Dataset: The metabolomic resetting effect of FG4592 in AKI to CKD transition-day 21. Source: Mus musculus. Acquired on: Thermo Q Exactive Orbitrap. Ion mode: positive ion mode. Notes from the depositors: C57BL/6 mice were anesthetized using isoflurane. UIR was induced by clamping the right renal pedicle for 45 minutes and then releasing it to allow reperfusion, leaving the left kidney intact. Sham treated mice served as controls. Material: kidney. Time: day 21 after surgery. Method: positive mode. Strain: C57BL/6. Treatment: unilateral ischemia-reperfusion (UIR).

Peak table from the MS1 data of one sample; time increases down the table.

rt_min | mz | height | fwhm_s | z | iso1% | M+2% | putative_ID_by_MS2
12.90 | 130.0 | 7.8e6 | 10 | - | - | - |
12.90 | 368.3 | 6.0e6 | 5 | - | - | - |
12.93 | 317.3 | 7.8e6 | 5 | 1 | 26 | 5 |
12.93 | 258.3 | 7.7e6 | 8 | - | - | - |
12.93 | 391.4 | 4.7e6 | 6 | - | - | - |
12.93 | 225.2 | 4.2e6 | 9 | 1 | 12 | - |
12.93 | 412.3 | 4.1e6 | 6 | - | - | - |
12.93 | 434.4 | 2.8e6 | 5 | 1 | 19 | - | C24H52NO5+
12.96 | 100.1 | 2.8e7 | 5 | 1 | 6 | 7 |
12.96 | 279.2 | 1.6e7 | 5 | - | - | - |
12.96 | 112.0 | 6.3e6 | 32 | - | - | - |
12.96 | 303.3 | 3.1e6 | 5 | - | - | - |
12.98 | 110.0 | 4.6e6 | 14 | - | - | - |
13.00 | 316.3 | 8.9e7 | 6 | - | - | - |
13.00 | 149.0 | 1.5e7 | 9 | - | - | - |
13.03 | 100.1 | 2.6e7 | 6 | - | - | - |
13.03 | 279.2 | 1.5e7 | 9 | 1 | 21 | - |
13.03 | 272.3 | 9.9e6 | 8 | - | - | - |
13.08 | 316.3 | 3.0e8 | 4 | 1 | 29 | - |
13.08 | 279.2 | 1.7e7 | 7 | 1 | 18 | - |
13.08 | 83.1 | 1.6e7 | 10 | 1 | 7 | - |
13.08 | 300.3 | 1.2e7 | 6 | 1 | 4 | - |
13.08 | 273.3 | 8.0e6 | 5 | - | - | - |
13.08 | 112.0 | 6.2e6 | 9 | - | - | - |
13.08 | 140.0 | 5.0e6 | 30 | 1 | 5 | - |
13.08 | 282.3 | 5.0e6 | 6 | 1 | 20 | 10 | C18H36NO+
13.08 | 157.0 | 3.9e6 | 41 | - | - | - |
13.11 | 100.1 | 2.9e7 | 11 | - | - | - |
13.11 | 295.2 | 4.7e6 | 4 | 1 | 18 | - |
13.13 | 316.3 | 4.1e8 | 6 | 1 | 21 | 3 |
13.13 | 331.2 | 7.1e6 | 6 | 1 | 19 | - |
13.13 | 353.2 | 5.0e6 | 6 | - | - | - |
13.13 | 313.2 | 3.6e6 | 6 | 1 | 16 | - |
13.13 | 156.1 | 3.0e6 | 15 | - | - | - |
13.16 | 130.1 | 8.0e6 | 6 | - | - | - |
13.16 | 112.0 | 7.2e6 | 6 | - | - | - |
13.16 | 316.3 | 3.4e6 | 4 | 1 | 23 | - |
13.18 | 273.3 | 1.7e7 | 5 | 1 | 8 | - |
13.18 | 362.3 | 8.8e6 | 8 | 1 | 13 | - |
13.18 | 131.5 | 7.5e6 | 50 | - | - | - |
13.18 | 140.0 | 5.2e6 | 7 | 1 | 10 | - |
13.18 | 362.8 | 4.9e6 | 8 | - | - | - |
13.18 | 110.0 | 4.4e6 | 24 | - | - | - |
13.21 | 272.3 | 8.3e7 | 5 | 1 | 18 | 2 |
13.21 | 111.0 | 1.8e7 | 12 | 1 | 1 | - |
13.21 | 83.1 | 1.7e7 | 17 | - | - | - |
13.21 | 332.3 | 4.3e6 | 8 | 1 | 21 | - |
13.23 | 100.1 | 2.6e7 | 9 | - | - | - |
13.26 | 415.2 | 3.5e6 | 6 | - | - | - |
13.26 | 437.2 | 3.3e6 | 6 | 1 | 26 | - |
13.28 | 111.0 | 1.7e7 | 33 | 1 | 1 | - |
13.28 | 314.3 | 1.2e7 | 6 | 1 | 22 | - |
13.28 | 112.0 | 7.3e6 | 19 | - | - | - |
13.28 | 140.0 | 6.0e6 | 22 | 1 | 9 | 3 |
13.31 | 100.1 | 2.8e7 | 5 | - | - | - |
13.31 | 279.2 | 1.5e7 | 8 | - | - | - |
13.31 | 181.0 | 3.4e6 | 59 | 1 | 6 | - |
13.31 | 354.3 | 3.3e6 | 8 | 1 | 23 | - | C22H44NO2+
13.31 | 190.0 | 3.0e6 | 21 | 1 | 4 | - |
13.33 | 756.6 | 1.0e7 | 32 | - | - | - | PC 34:3, C42H78NO8P [M+H]+
13.33 | 282.3 | 9.5e6 | 6 | - | - | - |
13.36 | 522.4 | 1.4e7 | 6 | 1 | 4 | - | LPC 18:1, C26H52NO7P [M+H]+
13.38 | 100.1 | 3.0e7 | 7 | 1 | 9 | - |
13.38 | 279.2 | 1.5e7 | 27 | - | - | - |
13.38 | 149.0 | 1.3e7 | 6 | 1 | 4 | - |
13.38 | 131.5 | 9.8e6 | 21 | - | - | - |
13.38 | 132.5 | 3.7e6 | 51 | - | - | - |
13.41 | 330.3 | 3.3e8 | 6 | 1 | 22 | - | C20H44NO2+
13.41 | 374.4 | 1.2e8 | 4 | 1 | 23 | - |
13.41 | 524.4 | 2.7e7 | 6 | - | - | - |
13.41 | 282.3 | 2.5e7 | 4 | - | - | - |
13.41 | 396.3 | 7.6e6 | 4 | 1 | 23 | 4 |
13.41 | 462.4 | 3.4e6 | 4 | - | - | - | C26H56NO5+
13.41 | 448.3 | 3.0e6 | 4 | - | - | - | CAR 20:4, C27H45NO4 [M+H]+
13.41 | 358.3 | 2.9e6 | 9 | 1 | 20 | - |
13.44 | 418.4 | 1.7e7 | 6 | - | - | - |
13.44 | 286.3 | 9.1e6 | 6 | 1 | 18 | - |
13.44 | 523.4 | 4.9e6 | 12 | - | - | - |
13.46 | 398.2 | 1.3e7 | 9 | 1 | 21 | - |
13.46 | 377.3 | 4.3e6 | 6 | - | - | - |
13.46 | 422.3 | 4.0e6 | 9 | - | - | - |
13.46 | 179.1 | 3.8e6 | 7 | - | - | - | C11H15O2+
13.48 | 100.1 | 2.8e7 | 4 | - | - | - |
13.48 | 376.3 | 7.4e6 | 9 | - | - | - |
13.48 | 415.2 | 3.2e6 | 6 | - | - | - |
13.51 | 282.3 | 8.3e7 | 6 | 1 | 13 | 1 |
13.51 | 331.3 | 7.8e6 | 7 | - | - | - |
13.53 | 400.4 | 1.3e7 | 10 | 1 | 21 | - |
13.53 | 357.4 | 6.9e6 | 6 | 1 | 38 | - |
13.53 | 422.4 | 6.8e6 | 4 | 1 | 25 | - |
13.53 | 112.0 | 4.7e6 | 9 | - | - | - |
13.53 | 546.4 | 3.5e6 | 21 | 1 | 33 | - | LPC 18:0, C26H54NO7P [M+Na]+
13.56 | 524.4 | 5.0e7 | 10 | 1 | 26 | 5 |
13.56 | 100.1 | 2.7e7 | 10 | - | - | - |
13.56 | 83.1 | 1.7e7 | 10 | - | - | - |
13.56 | 313.3 | 1.1e7 | 7 | 1 | 22 | - |
13.56 | 140.0 | 5.5e6 | 4 | 1 | 12 | - |
13.58 | 432.2 | 3.7e7 | 6 | 1 | 28 | - |
13.58 | 438.2 | 3.3e7 | 6 | 1 | 16 | - |
13.58 | 416.2 | 2.9e7 | 6 | 1 | 17 | - |
13.58 | 453.2 | 1.9e7 | 6 | 1 | 28 | 5 |
13.58 | 256.3 | 6.3e6 | 6 | 1 | 6 | - |
13.58 | 119.1 | 6.3e6 | 10 | 1 | 13 | - |
13.58 | 281.1 | 5.4e6 | 6 | 1 | 9 | - |
13.58 | 852.4 | 4.2e6 | 4 | 1 | 29 | 7 |
13.58 | 135.1 | 3.6e6 | 6 | - | - | - | C9H11O+
13.58 | 461.3 | 2.8e6 | 6 | - | - | - |
13.60 | 282.3 | 2.1e8 | 9 | 1 | 20 | 2 |
13.60 | 437.2 | 7.0e7 | 4 | - | - | - |
13.60 | 331.3 | 1.7e7 | 10 | 1 | 21 | - |
13.60 | 255.6 | 8.0e6 | 15 | - | - | - |
13.60 | 376.8 | 2.9e6 | 7 | - | - | - |
13.63 | 83.1 | 1.5e7 | 6 | - | - | - |
13.63 | 313.3 | 1.1e7 | 9 | 1 | 21 | - |
13.63 | 344.4 | 5.2e6 | 7 | 1 | 21 | - |
13.63 | 376.3 | 5.0e6 | 7 | - | - | - |
13.63 | 239.2 | 3.7e6 | 13 | - | - | - |
13.68 | 270.3 | 1.0e7 | 6 | 1 | 18 | - | C18H40N+
13.68 | 482.3 | 3.2e6 | 15 | 1 | 24 | 6 |
13.70 | 100.1 | 2.5e7 | 6 | - | - | - |
13.70 | 284.3 | 3.6e6 | 6 | - | - | - |
13.70 | 426.4 | 3.2e6 | 5 | - | - | - | C25H48NO4+
13.73 | 331.3 | 6.5e6 | 8 | - | - | - |
13.76 | 279.2 | 1.3e7 | 6 | - | - | - |
13.78 | 112.0 | 6.6e6 | 18 | 1 | 15 | 12 |
13.78 | 256.3 | 3.4e6 | 11 | 1 | 18 | - |
13.81 | 100.1 | 2.8e7 | 9 | - | - | - |
13.81 | 83.1 | 1.7e7 | 17 | - | - | - |
13.81 | 263.2 | 1.0e7 | 4 | - | - | - |
13.81 | 224.0 | 3.0e6 | 65 | - | - | - |
13.83 | 402.4 | 6.3e7 | 4 | - | - | - |
13.83 | 756.6 | 1.7e7 | 11 | - | - | - | PC 34:3, C42H78NO8P [M+H]+
13.83 | 441.4 | 1.1e7 | 6 | 1 | 15 | - |
13.83 | 447.4 | 3.2e6 | 9 | - | - | - |
13.83 | 424.4 | 3.2e6 | 4 | 1 | 30 | - |
13.83 | 360.4 | 2.9e6 | 4 | - | - | - |
13.86 | 100.1 | 2.4e7 | 6 | - | - | - |
13.86 | 415.2 | 1.5e7 | 10 | 1 | 25 | - |
13.86 | 437.2 | 4.7e6 | 9 | 1 | 29 | - |
13.86 | 468.4 | 2.8e6 | 6 | - | - | - |
13.88 | 756.6 | 2.1e7 | 9 | - | - | - | PC 34:3, C42H78NO8P [M+H]+
13.91 | 526.3 | 1.5e7 | 4 | 1 | 28 | 4 | C27H45NO7P+
13.91 | 145.0 | 3.1e6 | 54 | - | - | - |
13.93 | 100.1 | 2.6e7 | 8 | - | - | - |
13.93 | 716.5 | 5.0e6 | 47 | 1 | 46 | 11 | C39H75NO8P+
13.93 | 701.6 | 5.0e6 | 47 | - | - | - | SM 34:2;O2, C39H77N2O6P [M+H]+
13.96 | 502.3 | 1.6e7 | 6 | 1 | 39 | - |
13.96 | 174.1 | 1.2e7 | 6 | - | - | - |
13.96 | 195.1 | 8.4e6 | 6 | 1 | 10 | - |
13.96 | 170.1 | 3.8e6 | 6 | - | - | - |
13.96 | 167.1 | 2.9e6 | 8 | - | - | - |
13.98 | 282.3 | 2.9e7 | 5 | - | - | - |
13.98 | 756.6 | 2.2e7 | 6 | 1 | 46 | 15 |
13.98 | 782.6 | 2.1e7 | 5 | 1 | 44 | 17 |
13.98 | 83.1 | 1.6e7 | 8 | 1 | 2 | - |
13.98 | 118.1 | 2.8e6 | 23 | - | - | - |
